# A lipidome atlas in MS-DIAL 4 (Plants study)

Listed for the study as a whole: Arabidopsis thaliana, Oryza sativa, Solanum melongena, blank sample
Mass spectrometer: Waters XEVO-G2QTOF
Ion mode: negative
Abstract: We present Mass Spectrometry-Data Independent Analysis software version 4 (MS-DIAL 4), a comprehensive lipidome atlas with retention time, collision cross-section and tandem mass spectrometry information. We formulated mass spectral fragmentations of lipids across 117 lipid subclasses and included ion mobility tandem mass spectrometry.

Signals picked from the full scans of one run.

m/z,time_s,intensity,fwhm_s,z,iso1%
156.982,387,2.7e2,7,-,-
160.978,387,2.4e2,4,-,-
148.051,387,4.0e2,2,-,-
123.057,387,3.8e2,4,-,-
604.542,387,2.5e2,2,-,-
696.464,387,3.2e2,3,-,-
557.489,387,3.6e2,5,-,-
139.012,387,2.5e2,2,-,-
199.802,388,2.4e2,2,-,-
1100.759,388,3.1e2,2,-,-
485.287,388,3.0e2,3,-,-
874.688,388,2.7e2,1,-,-
106.042,388,3.7e2,3,-,-
221.841,388,3.5e2,2,-,-
200.856,388,2.8e2,2,-,-
130.041,388,2.7e2,3,-,-
1005.767,388,2.4e2,1,-,-
197.811,388,5.0e2,1,-,-
757.655,388,3.6e2,3,-,-
1073.732,388,3.5e2,5,-,-
125.037,388,2.5e2,4,-,-
136.054,389,4.7e2,2,-,-
758.658,389,4.5e2,2,-,-
231.935,389,3.4e2,6,-,-
776.681,389,2.7e2,4,-,-
878.655,389,4.2e2,2,-,-
882.644,389,3.5e2,4,-,-
581.495,389,3.4e2,5,-,-
122.036,389,2.8e2,4,-,-
1085.784,389,2.7e2,2,-,-
785.667,389,2.6e2,2,-,-
790.618,389,3.2e2,3,-,-
160.974,389,2.6e2,3,-,-
764.672,389,5.6e2,3,1,54
671.465,389,5.2e2,10,-,-
467.409,389,4.3e2,3,-,-
1011.762,389,4.1e2,4,1,78
786.663,389,2.8e2,3,-,-
1084.764,390,5.3e2,5,-,-
101.934,390,4.6e2,3,-,-
